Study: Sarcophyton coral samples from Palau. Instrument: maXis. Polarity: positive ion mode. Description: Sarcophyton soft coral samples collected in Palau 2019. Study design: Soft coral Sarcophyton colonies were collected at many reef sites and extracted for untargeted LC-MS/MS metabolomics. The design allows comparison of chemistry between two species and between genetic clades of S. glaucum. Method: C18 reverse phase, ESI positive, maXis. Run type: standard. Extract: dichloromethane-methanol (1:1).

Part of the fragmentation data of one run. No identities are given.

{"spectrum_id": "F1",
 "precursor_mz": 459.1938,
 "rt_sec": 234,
 "mz": [140.0439, 325.1302, 353.1612, 355.1836, 367.1380, 368.1523, 371.1703, 397.1546, 398.1540, 399.1714, 400.1712, 401.1741, 417.1884, 427.1678, 457.1786, 459.1934],
 "RelativeIntensity": [7, 4, 3, 7, 7, 3, 3, 17, 6, 100, 28, 5, 4, 8, 13, 91]}

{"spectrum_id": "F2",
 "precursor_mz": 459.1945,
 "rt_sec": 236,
 "mz": [140.0392, 194.9129, 218.0822, 224.9224, 239.0946, 272.1185, 273.1298, 274.9338, 277.1003, 292.8732, 355.1752, 367.1504, 397.1563, 399.1342, 399.1697, 399.2249, 400.1740, 401.2351, 427.1658, 459.1929],
 "RelativeIntensity": [4, 4, 3, 5, 4, 4, 3, 3, 4, 4, 5, 7, 3, 13, 95, 4, 15, 4, 14, 100]}

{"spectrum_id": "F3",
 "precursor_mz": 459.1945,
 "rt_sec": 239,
 "mz": [159.0562, 187.0520, 189.0686, 218.0736, 247.0776, 248.0805, 253.1453, 339.1115, 339.1791, 355.1770, 381.1596, 383.1758, 384.1767, 397.1490, 399.1337, 399.1706, 400.1423, 413.1858, 427.1641, 441.1823, 457.1808, 459.1921],
 "RelativeIntensity": [6, 9, 14, 5, 100, 11, 5, 7, 6, 5, 16, 37, 11, 6, 20, 19, 5, 6, 10, 16, 9, 10]}

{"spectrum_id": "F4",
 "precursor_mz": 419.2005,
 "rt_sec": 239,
 "mz": [95.0172, 147.0548, 149.0357, 163.0512, 179.0485, 183.0952, 187.0553, 187.0922, 195.0953, 201.0704, 211.0943, 235.1328, 239.0924, 239.1249, 253.1448, 263.1307, 267.1237, 281.1395, 299.1512, 309.1374, 327.1486, 328.1502],
 "RelativeIntensity": [29, 20, 18, 26, 22, 19, 25, 20, 18, 19, 25, 27, 26, 22, 49, 18, 23, 81, 29, 50, 100, 28]}

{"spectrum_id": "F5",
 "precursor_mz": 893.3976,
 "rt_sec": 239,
 "mz": [233.0613, 247.0787, 248.0827, 287.0759, 301.0927, 347.1022, 348.1033, 355.1792, 371.1761, 381.1613, 397.1567, 399.1716, 400.1766, 415.1307, 416.1339, 441.1824, 457.1783, 458.1847, 459.1944, 460.1976, 490.1761, 893.3930],
 "RelativeIntensity": [15, 23, 7, 9, 7, 73, 15, 8, 6, 6, 6, 37, 7, 100, 28, 14, 35, 39, 50, 12, 10, 9]}

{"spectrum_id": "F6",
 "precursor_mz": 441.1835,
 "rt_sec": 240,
 "mz": [107.0549, 123.0121, 149.0733, 163.0496, 177.0733, 209.1109, 239.0918, 281.1390, 309.1342, 327.1505, 328.1496, 341.1575, 349.1319, 350.1372, 367.1384, 381.1596, 382.1625, 383.1710, 384.1802, 399.1732, 409.1569, 441.1828],
 "RelativeIntensity": [4, 4, 4, 4, 6, 4, 4, 6, 4, 7, 5, 3, 9, 7, 4, 98, 34, 18, 4, 5, 7, 100]}

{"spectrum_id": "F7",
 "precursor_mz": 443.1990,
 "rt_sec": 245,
 "mz": [80.9124, 171.0943, 202.1145, 351.1465, 355.1843, 365.1616, 383.1737, 384.1790, 385.1881, 401.1836, 411.1675, 425.1891, 426.1931, 443.1987],
 "RelativeIntensity": [4, 3, 3, 5, 4, 11, 100, 25, 4, 3, 7, 17, 9, 71]}

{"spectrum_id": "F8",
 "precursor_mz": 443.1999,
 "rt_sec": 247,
 "mz": [110.0755, 119.0571, 147.0625, 147.0920, 149.0700, 213.0701, 232.9135, 339.1739, 362.8830, 365.1624, 366.1715, 383.1752, 384.1786, 384.2169, 385.1793, 401.1869, 425.1820, 443.2022],
 "RelativeIntensity": [4, 5, 4, 6, 6, 4, 7, 4, 6, 13, 6, 100, 29, 6, 6, 4, 7, 68]}

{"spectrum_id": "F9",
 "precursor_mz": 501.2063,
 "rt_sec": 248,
 "mz": [169.0806, 206.9110, 214.8974, 224.9234, 336.8761, 340.8750, 341.1765, 354.8937, 360.8927, 380.8704, 383.1784, 384.1771, 409.1560, 423.1732, 425.1385, 441.1837, 442.1896, 443.1967, 444.1939, 469.1817, 484.1993, 501.2065],
 "RelativeIntensity": [5, 7, 7, 9, 10, 6, 7, 7, 7, 5, 27, 7, 10, 12, 5, 100, 29, 35, 12, 8, 7, 65]}

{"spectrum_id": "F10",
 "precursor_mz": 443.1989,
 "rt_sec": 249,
 "mz": [131.0566, 237.1451, 339.1819, 365.1645, 383.1768, 384.1777, 425.1893, 426.1906, 443.1981],
 "RelativeIntensity": [3, 2, 3, 9, 70, 13, 6, 2, 100]}

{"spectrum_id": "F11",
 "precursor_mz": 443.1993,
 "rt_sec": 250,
 "mz": [159.0588, 213.1445, 333.1595, 355.1745, 365.1622, 383.1738, 384.1805, 401.1892, 415.1935, 426.1893, 443.1987],
 "RelativeIntensity": [1, 1, 1, 1, 2, 26, 5, 1, 1, 1, 100]}

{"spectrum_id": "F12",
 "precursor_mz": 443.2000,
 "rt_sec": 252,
 "mz": [84.9244, 140.0438, 147.0809, 157.0767, 188.8968, 223.0566, 227.0387, 232.9108, 250.9265, 274.9017, 309.0162, 310.8957, 381.1508, 381.2068, 383.1765, 384.1758, 385.1677, 443.2002],
 "RelativeIntensity": [4, 7, 3, 5, 9, 3, 4, 4, 3, 4, 3, 3, 5, 3, 29, 13, 4, 100]}

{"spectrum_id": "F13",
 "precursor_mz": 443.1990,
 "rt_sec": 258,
 "mz": [187.0525, 206.0725, 247.0793, 272.1256, 365.1644, 383.1754, 384.1784, 443.1986],
 "RelativeIntensity": [4, 4, 6, 4, 4, 100, 23, 73]}

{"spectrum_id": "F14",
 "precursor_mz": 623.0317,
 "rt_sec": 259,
 "mz": [289.9308, 329.9482, 331.9438, 351.9512, 393.9643, 413.9710, 415.9669, 455.9825, 457.9774, 475.9898, 477.9854, 478.9850, 540.0045, 541.0081, 558.0158, 623.0320],
 "RelativeIntensity": [6, 4, 9, 5, 16, 10, 10, 14, 5, 18, 30, 4, 81, 10, 28, 100]}

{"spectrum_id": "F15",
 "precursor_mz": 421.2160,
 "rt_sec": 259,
 "mz": [105.0402, 111.0142, 119.0577, 131.0573, 139.0130, 143.0588, 147.0546, 149.0717, 151.0513, 165.0683, 169.0788, 181.0788, 195.0970, 197.0761, 213.0707, 215.0871, 237.1493, 255.1598, 265.1437, 283.1569, 311.1541, 329.1652],
 "RelativeIntensity": [14, 100, 17, 19, 17, 19, 14, 13, 16, 13, 14, 15, 16, 19, 13, 16, 17, 18, 16, 29, 32, 16]}

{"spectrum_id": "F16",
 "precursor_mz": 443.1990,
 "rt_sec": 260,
 "mz": [108.0244, 111.0144, 187.0523, 205.0649, 206.0725, 207.0767, 247.0788, 248.0835, 272.1247, 273.1309, 341.1644, 365.1641, 368.1507, 369.1580, 370.1630, 383.1751, 384.1789, 425.1877, 426.1909, 428.1760, 429.1777, 443.1986],
 "RelativeIntensity": [7, 8, 25, 5, 40, 5, 33, 4, 30, 11, 4, 6, 15, 21, 4, 80, 20, 8, 3, 20, 6, 100]}

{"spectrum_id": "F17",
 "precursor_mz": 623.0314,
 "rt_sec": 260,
 "mz": [289.9316, 331.9439, 351.9512, 393.9627, 413.9718, 415.9666, 455.9836, 475.9899, 477.9852, 540.0041, 541.0063, 558.0155, 559.0167, 623.0323],
 "RelativeIntensity": [5, 8, 6, 16, 10, 12, 14, 16, 27, 75, 9, 26, 4, 100]}

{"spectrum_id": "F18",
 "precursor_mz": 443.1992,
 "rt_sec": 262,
 "mz": [108.0246, 111.0147, 120.9980, 187.0524, 188.0554, 205.0650, 206.0722, 207.0756, 247.0791, 248.0820, 272.1252, 273.1298, 285.1327, 365.1619, 368.1543, 369.1584, 370.1631, 383.1748, 384.1784, 425.1886, 428.1744, 443.1984],
 "RelativeIntensity": [6, 12, 5, 31, 4, 6, 39, 4, 38, 5, 39, 16, 5, 6, 16, 29, 6, 72, 16, 11, 20, 100]}

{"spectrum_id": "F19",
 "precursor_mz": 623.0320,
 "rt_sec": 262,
 "mz": [289.9308, 290.9148, 331.9427, 351.9508, 393.9630, 413.9718, 415.9671, 455.9844, 457.9792, 475.9902, 477.9843, 540.0046, 541.0053, 558.0154, 559.0176, 623.0317],
 "RelativeIntensity": [5, 4, 8, 5, 16, 9, 10, 13, 5, 14, 31, 79, 10, 22, 4, 100]}

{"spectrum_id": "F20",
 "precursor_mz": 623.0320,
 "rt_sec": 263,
 "mz": [289.9306, 290.9132, 331.9446, 351.9504, 353.9470, 391.9686, 393.9637, 413.9709, 415.9668, 455.9825, 457.9796, 475.9903, 477.9854, 478.9824, 540.0036, 541.0062, 558.0150, 623.0319],
 "RelativeIntensity": [7, 4, 10, 7, 4, 4, 16, 11, 10, 14, 4, 18, 30, 4, 85, 9, 27, 100]}

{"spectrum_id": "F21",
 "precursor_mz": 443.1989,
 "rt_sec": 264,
 "mz": [108.0262, 135.0527, 169.0449, 187.0537, 189.0657, 206.0713, 247.0806, 255.1590, 272.1257, 285.1340, 329.1693, 357.1273, 365.1665, 368.1563, 369.1577, 383.1759, 384.1787, 411.1684, 425.1814, 428.1778, 441.2001, 443.1985],
 "RelativeIntensity": [4, 5, 5, 15, 4, 26, 21, 5, 14, 8, 4, 4, 4, 10, 16, 98, 18, 4, 9, 15, 4, 100]}

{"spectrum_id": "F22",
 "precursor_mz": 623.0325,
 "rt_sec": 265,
 "mz": [269.9240, 287.9355, 289.9308, 290.9154, 331.9442, 351.9510, 393.9640, 395.9611, 413.9710, 415.9664, 455.9833, 457.9790, 475.9898, 477.9859, 478.9815, 540.0043, 541.0073, 558.0165, 623.0317],
 "RelativeIntensity": [4, 4, 5, 4, 10, 6, 21, 4, 12, 11, 18, 4, 16, 30, 4, 79, 9, 27, 100]}

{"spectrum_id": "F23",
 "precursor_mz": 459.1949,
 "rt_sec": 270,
 "mz": [132.9996, 140.0432, 185.0393, 201.0701, 203.0513, 203.0829, 257.0998, 329.1632, 339.1152, 365.1628, 366.1652, 367.1778, 371.1767, 381.1566, 383.1770, 384.1764, 399.1739, 425.1851, 426.1890, 427.1664, 427.1913, 459.1943],
 "RelativeIntensity": [10, 11, 9, 9, 7, 18, 7, 21, 7, 85, 24, 12, 8, 9, 91, 31, 9, 100, 48, 9, 10, 24]}

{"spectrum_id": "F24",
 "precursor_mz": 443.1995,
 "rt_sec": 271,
 "mz": [105.0398, 145.0777, 147.0556, 175.0508, 181.0786, 195.0987, 201.0337, 206.0728, 256.8883, 284.8620, 299.1489, 301.1797, 311.1404, 381.1572, 382.1637, 383.1756, 384.1801, 385.1761, 425.1866, 441.1830, 443.1966],
 "RelativeIntensity": [5, 6, 9, 7, 7, 5, 10, 5, 4, 6, 5, 6, 4, 47, 15, 86, 28, 5, 12, 100, 96]}

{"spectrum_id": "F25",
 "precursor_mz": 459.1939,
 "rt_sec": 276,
 "mz": [189.0301, 189.0690, 201.0667, 203.0500, 203.0851, 233.0627, 329.1628, 330.1660, 365.1657, 367.1430, 367.1805, 383.1767, 384.1775, 399.1715, 413.1855, 425.1894, 426.1924, 427.1683, 441.1789, 442.1887, 457.1679, 459.1949],
 "RelativeIntensity": [9, 10, 7, 14, 48, 14, 40, 13, 16, 8, 11, 100, 28, 22, 13, 61, 22, 8, 13, 19, 11, 60]}

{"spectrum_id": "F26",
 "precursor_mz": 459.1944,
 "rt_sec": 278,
 "mz": [132.9992, 160.0627, 176.0249, 201.0687, 203.0488, 203.0852, 217.0642, 233.0632, 257.0990, 271.0824, 289.1230, 329.1622, 339.1830, 367.1809, 383.1769, 384.1775, 399.1707, 413.1897, 425.1878, 426.1883, 441.1811, 459.1952],
 "RelativeIntensity": [11, 14, 11, 10, 22, 23, 12, 10, 11, 15, 11, 28, 11, 17, 100, 35, 43, 19, 37, 12, 12, 65]}

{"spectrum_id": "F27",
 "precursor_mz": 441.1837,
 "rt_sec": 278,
 "mz": [105.0411, 108.9996, 120.0230, 131.0592, 140.0435, 143.0622, 145.0688, 156.0681, 188.8996, 201.0334, 203.0839, 206.9120, 327.1479, 328.1518, 365.1658, 381.1600, 382.1613, 383.1736, 384.1817, 425.1899, 438.1941, 441.1827],
 "RelativeIntensity": [2, 2, 2, 3, 2, 2, 2, 2, 2, 4, 2, 2, 3, 2, 2, 26, 7, 39, 5, 8, 4, 100]}

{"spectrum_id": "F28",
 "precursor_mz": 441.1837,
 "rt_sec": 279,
 "mz": [82.9847, 105.0366, 119.0564, 147.0545, 168.9107, 179.0419, 188.8970, 206.0748, 206.9087, 213.0719, 224.9218, 247.0759, 272.1312, 338.8994, 365.1679, 381.1623, 382.1708, 383.1743, 384.1769, 409.1511, 438.1950, 441.1841],
 "RelativeIntensity": [4, 5, 4, 4, 4, 4, 4, 7, 6, 3, 4, 5, 4, 4, 8, 32, 4, 27, 6, 4, 9, 100]}

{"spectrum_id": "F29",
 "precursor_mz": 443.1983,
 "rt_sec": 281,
 "mz": [93.0385, 108.0252, 111.0156, 147.0558, 187.0516, 188.0588, 206.0729, 247.0787, 272.1248, 273.1280, 351.1470, 365.1639, 368.1446, 369.1568, 381.1559, 383.1753, 384.1757, 411.1653, 425.1910, 428.1750, 441.1828, 443.1972],
 "RelativeIntensity": [6, 14, 11, 7, 12, 7, 37, 20, 29, 9, 7, 21, 11, 12, 15, 76, 18, 6, 8, 8, 48, 100]}

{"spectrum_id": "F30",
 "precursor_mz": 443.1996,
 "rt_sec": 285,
 "mz": [140.0419, 145.0809, 149.0363, 169.0270, 171.0979, 175.0092, 201.0358, 203.0869, 210.8884, 247.0813, 256.8907, 283.1553, 313.1161, 327.1698, 350.1429, 365.1654, 381.1598, 383.1713, 384.1786, 409.1488, 441.1851, 443.1975],
 "RelativeIntensity": [7, 6, 8, 6, 9, 6, 8, 6, 6, 6, 6, 7, 7, 7, 6, 6, 33, 59, 15, 10, 100, 38]}

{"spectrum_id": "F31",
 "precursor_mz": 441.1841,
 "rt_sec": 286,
 "mz": [168.9156, 169.0800, 188.8981, 201.0343, 203.0895, 206.9139, 224.9188, 237.0919, 254.8907, 269.1328, 274.9029, 297.1163, 307.9166, 313.1996, 327.1508, 353.1596, 381.1584, 382.1646, 383.1742, 410.1705, 438.1916, 441.1831],
 "RelativeIntensity": [6, 5, 8, 9, 8, 9, 5, 5, 6, 6, 6, 7, 5, 6, 6, 6, 46, 17, 19, 6, 19, 100]}

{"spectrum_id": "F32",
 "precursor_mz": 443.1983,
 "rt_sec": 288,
 "mz": [109.0335, 123.0511, 163.0540, 183.0969, 185.0314, 214.9016, 236.9049, 237.1480, 238.8764, 256.8876, 320.8907, 351.1414, 363.1486, 365.1601, 381.1530, 382.1644, 383.1746, 384.1782, 385.1842, 411.1645, 441.1792, 443.1993],
 "RelativeIntensity": [7, 6, 5, 6, 6, 5, 5, 6, 5, 7, 6, 5, 5, 6, 7, 8, 100, 24, 15, 7, 14, 91]}

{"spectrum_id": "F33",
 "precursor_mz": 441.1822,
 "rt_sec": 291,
 "mz": [140.0407, 181.0670, 187.0527, 188.9005, 206.9046, 232.9118, 237.1524, 281.1377, 318.8642, 327.1579, 347.1770, 349.1345, 381.1605, 382.1595, 383.1741, 384.1753, 438.1967, 441.1847],
 "RelativeIntensity": [3, 4, 3, 3, 4, 3, 3, 5, 3, 3, 3, 6, 54, 12, 13, 3, 5, 100]}

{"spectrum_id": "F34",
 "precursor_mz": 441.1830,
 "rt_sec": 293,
 "mz": [140.0441, 159.0856, 179.0864, 183.0994, 201.0319, 203.0876, 206.9103, 215.0887, 224.9191, 231.0835, 255.1599, 259.0831, 281.1384, 309.1343, 339.1859, 349.1281, 381.1605, 382.1635, 383.1749, 384.1808, 409.1558, 441.1826],
 "RelativeIntensity": [2, 2, 2, 1, 6, 1, 2, 3, 2, 3, 1, 2, 2, 2, 2, 2, 40, 9, 29, 7, 3, 100]}

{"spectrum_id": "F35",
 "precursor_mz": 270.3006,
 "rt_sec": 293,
 "mz": [100.0821, 102.0969, 119.0577, 150.9139, 160.9023, 171.0942, 184.1836, 186.2007, 187.2038, 226.2345, 270.3017],
 "RelativeIntensity": [1, 6, 1, 1, 1, 1, 5, 32, 3, 2, 100]}

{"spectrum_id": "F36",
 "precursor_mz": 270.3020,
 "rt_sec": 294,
 "mz": [102.0964, 184.1854, 186.2006, 187.2035, 270.3020],
 "RelativeIntensity": [2, 2, 30, 3, 100]}

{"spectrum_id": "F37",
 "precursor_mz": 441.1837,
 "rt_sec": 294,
 "mz": [93.0376, 119.0578, 124.9959, 135.0545, 147.0540, 177.0665, 188.8987, 239.0998, 250.9331, 258.9382, 259.0568, 303.1171, 325.1593, 329.1660, 365.1721, 381.1566, 382.1566, 383.1734, 384.1787, 397.1874, 438.1902, 441.1822],
 "RelativeIntensity": [5, 3, 5, 3, 5, 4, 6, 4, 5, 3, 4, 3, 3, 4, 3, 42, 17, 33, 7, 4, 7, 100]}

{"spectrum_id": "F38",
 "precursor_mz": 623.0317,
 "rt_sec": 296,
 "mz": [289.9301, 329.9479, 331.9444, 351.9507, 353.9475, 393.9633, 413.9714, 415.9673, 455.9842, 457.9796, 475.9893, 477.9852, 540.0043, 541.0074, 558.0153, 623.0308],
 "RelativeIntensity": [5, 4, 9, 7, 4, 16, 9, 10, 16, 5, 18, 27, 79, 10, 26, 100]}

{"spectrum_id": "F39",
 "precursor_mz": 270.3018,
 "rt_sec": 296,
 "mz": [102.0952, 184.1850, 186.2014, 187.2052, 270.3011],
 "RelativeIntensity": [1, 3, 35, 3, 100]}

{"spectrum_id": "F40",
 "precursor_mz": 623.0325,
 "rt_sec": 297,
 "mz": [289.9306, 290.9166, 331.9440, 333.9389, 351.9512, 373.9557, 393.9643, 413.9707, 415.9662, 455.9835, 457.9796, 475.9897, 477.9854, 540.0051, 541.0074, 558.0154, 623.0328],
 "RelativeIntensity": [4, 4, 8, 4, 9, 4, 17, 11, 12, 16, 5, 16, 32, 79, 9, 27, 100]}

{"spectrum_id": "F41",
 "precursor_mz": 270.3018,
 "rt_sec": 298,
 "mz": [102.0965, 184.1852, 186.2006, 187.2029, 270.3020],
 "RelativeIntensity": [6, 2, 29, 2, 100]}

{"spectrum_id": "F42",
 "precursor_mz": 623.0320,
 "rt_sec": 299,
 "mz": [269.9220, 289.9312, 331.9445, 351.9508, 353.9476, 393.9641, 413.9717, 415.9662, 455.9834, 457.9800, 475.9891, 477.9857, 540.0035, 541.0088, 558.0164, 623.0318],
 "RelativeIntensity": [4, 6, 10, 6, 4, 18, 11, 10, 17, 5, 18, 33, 81, 10, 30, 100]}

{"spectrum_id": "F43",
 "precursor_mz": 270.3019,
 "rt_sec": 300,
 "mz": [102.0954, 102.9472, 131.0578, 140.9960, 148.0648, 148.9607, 158.1658, 159.0972, 184.1870, 186.2012, 187.2027, 206.9090, 270.3022],
 "RelativeIntensity": [4, 2, 1, 1, 2, 1, 2, 1, 4, 22, 3, 1, 100]}

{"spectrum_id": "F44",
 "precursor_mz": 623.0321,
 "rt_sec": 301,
 "mz": [289.9313, 290.9168, 329.9473, 331.9436, 351.9512, 353.9479, 393.9635, 413.9713, 415.9673, 455.9830, 457.9791, 475.9894, 477.9859, 478.9811, 540.0043, 541.0074, 558.0142, 559.0168, 623.0318],
 "RelativeIntensity": [6, 4, 4, 9, 7, 4, 20, 13, 11, 17, 5, 19, 32, 4, 86, 11, 30, 4, 100]}

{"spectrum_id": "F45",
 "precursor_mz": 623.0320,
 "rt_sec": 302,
 "mz": [125.9642, 287.9344, 289.9313, 290.9152, 311.9373, 331.9435, 351.9510, 353.9466, 393.9637, 395.9597, 413.9716, 415.9664, 455.9824, 457.9782, 475.9904, 477.9856, 540.0040, 541.0065, 558.0156, 623.0328],
 "RelativeIntensity": [4, 4, 5, 4, 4, 9, 6, 4, 18, 4, 10, 11, 15, 6, 17, 29, 82, 10, 29, 100]}

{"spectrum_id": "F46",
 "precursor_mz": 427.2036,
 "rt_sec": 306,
 "mz": [133.0727, 173.0718, 183.0981, 203.0860, 221.1064, 239.1606, 267.1612, 285.1688, 367.1804, 368.1824, 385.1905, 427.2028],
 "RelativeIntensity": [4, 4, 3, 6, 3, 4, 3, 4, 100, 29, 4, 72]}

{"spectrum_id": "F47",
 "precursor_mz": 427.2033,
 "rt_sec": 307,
 "mz": [267.1588, 367.1786, 368.1832, 369.1856, 385.1910, 427.2026],
 "RelativeIntensity": [6, 100, 21, 4, 5, 60]}

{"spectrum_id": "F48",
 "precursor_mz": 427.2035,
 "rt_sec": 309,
 "mz": [367.1795, 368.1833, 369.1874, 427.2023],
 "RelativeIntensity": [100, 23, 4, 57]}

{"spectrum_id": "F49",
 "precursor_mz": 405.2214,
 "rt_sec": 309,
 "mz": [131.0587, 133.0744, 145.0773, 149.0710, 155.0613, 157.0779, 169.0784, 171.0942, 181.0803, 183.0966, 185.1112, 197.1124, 207.0982, 211.1290, 239.1633, 240.1656, 243.1230, 257.1742, 267.1595, 285.1707, 295.1560, 313.1677],
 "RelativeIntensity": [34, 31, 33, 32, 37, 35, 49, 28, 28, 57, 35, 43, 28, 28, 100, 36, 27, 30, 77, 48, 53, 59]}

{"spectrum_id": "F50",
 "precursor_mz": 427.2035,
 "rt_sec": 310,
 "mz": [335.1517, 367.1796, 368.1830, 369.1851, 427.2028],
 "RelativeIntensity": [4, 100, 23, 4, 55]}

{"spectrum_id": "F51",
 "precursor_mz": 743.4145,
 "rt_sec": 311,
 "mz": [367.1794, 368.1817, 427.2032, 428.2069, 429.2121],
 "RelativeIntensity": [31, 6, 100, 27, 4]}

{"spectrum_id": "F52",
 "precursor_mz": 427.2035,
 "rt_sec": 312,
 "mz": [367.1796, 368.1828, 427.2033],
 "RelativeIntensity": [92, 21, 100]}

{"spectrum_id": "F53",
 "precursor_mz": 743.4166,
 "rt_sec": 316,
 "mz": [367.1801, 368.1812, 427.2034, 428.2086, 429.2110],
 "RelativeIntensity": [20, 3, 100, 24, 4]}

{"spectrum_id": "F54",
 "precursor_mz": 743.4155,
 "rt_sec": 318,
 "mz": [367.1819, 368.1812, 427.2036, 428.2094, 429.2046],
 "RelativeIntensity": [22, 6, 100, 35, 3]}

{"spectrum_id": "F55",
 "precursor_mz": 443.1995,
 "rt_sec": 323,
 "mz": [123.0870, 339.1832, 355.1794, 356.1855, 359.2403, 383.1744, 399.2060, 400.2148, 415.2029, 416.2044, 428.1859, 443.2006],
 "RelativeIntensity": [3, 29, 32, 9, 4, 4, 22, 4, 100, 20, 6, 20]}

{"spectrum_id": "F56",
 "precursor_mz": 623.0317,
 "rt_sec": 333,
 "mz": [289.9307, 331.9442, 351.9509, 353.9455, 393.9639, 413.9719, 415.9666, 455.9818, 457.9792, 475.9898, 477.9856, 478.9844, 540.0043, 541.0052, 558.0147, 623.0319],
 "RelativeIntensity": [5, 11, 7, 5, 19, 13, 13, 18, 7, 19, 34, 4, 91, 11, 30, 100]}

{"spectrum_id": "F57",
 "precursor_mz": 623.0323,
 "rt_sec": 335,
 "mz": [269.9226, 287.9351, 289.9319, 291.9279, 331.9439, 351.9512, 353.9459, 373.9575, 393.9630, 413.9702, 415.9668, 455.9836, 457.9806, 475.9898, 477.9853, 478.9836, 540.0038, 541.0071, 558.0152, 559.0176, 623.0322],
 "RelativeIntensity": [4, 4, 5, 4, 9, 8, 4, 4, 19, 12, 11, 16, 5, 18, 30, 5, 88, 9, 29, 4, 100]}

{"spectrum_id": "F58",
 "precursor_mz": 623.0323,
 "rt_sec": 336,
 "mz": [269.9231, 289.9317, 290.9157, 331.9436, 351.9511, 353.9474, 393.9640, 395.9587, 413.9700, 415.9670, 455.9846, 457.9817, 475.9896, 477.9861, 478.9857, 540.0043, 541.0072, 558.0158, 623.0323],
 "RelativeIntensity": [5, 6, 4, 8, 6, 4, 18, 4, 11, 10, 16, 6, 17, 32, 4, 78, 10, 29, 100]}

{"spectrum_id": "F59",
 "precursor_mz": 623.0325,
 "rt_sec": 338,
 "mz": [289.9303, 290.9144, 331.9439, 333.9370, 351.9514, 353.9475, 393.9641, 413.9698, 415.9660, 455.9823, 457.9777, 475.9898, 477.9857, 540.0037, 541.0104, 558.0151, 623.0319],
 "RelativeIntensity": [6, 4, 10, 4, 8, 4, 16, 9, 11, 14, 5, 18, 30, 79, 10, 24, 100]}

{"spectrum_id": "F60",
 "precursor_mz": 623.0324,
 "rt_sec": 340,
 "mz": [269.9244, 289.9317, 290.9150, 291.9272, 331.9448, 351.9511, 353.9453, 393.9637, 413.9728, 415.9670, 455.9836, 457.9778, 475.9894, 477.9863, 478.9830, 540.0040, 541.0096, 558.0153, 623.0318],
 "RelativeIntensity": [4, 4, 4, 3, 9, 7, 5, 15, 11, 10, 15, 5, 16, 32, 4, 80, 9, 25, 100]}

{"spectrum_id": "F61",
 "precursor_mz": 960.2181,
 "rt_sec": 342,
 "mz": [226.9392, 339.1846, 340.1851, 341.1992, 343.2110, 357.1963, 358.1979, 427.1711, 644.0103, 645.0013, 645.9977],
 "RelativeIntensity": [6, 52, 10, 21, 7, 13, 5, 10, 100, 5, 4]}

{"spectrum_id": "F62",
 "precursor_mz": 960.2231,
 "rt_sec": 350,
 "mz": [227.9366, 339.1829, 340.1871, 341.1964, 343.2178, 357.1947, 358.1976, 419.2528, 644.0079, 645.0085, 874.2607],
 "RelativeIntensity": [6, 48, 14, 14, 18, 17, 8, 5, 100, 7, 5]}

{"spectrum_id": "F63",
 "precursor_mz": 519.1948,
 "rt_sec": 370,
 "mz": [64.9409, 120.9602, 171.0143, 224.9231, 289.0937, 353.1611, 371.1755, 372.1800, 437.1181, 517.3403, 519.1956],
 "RelativeIntensity": [1, 1, 1, 1, 1, 1, 18, 5, 1, 1, 100]}
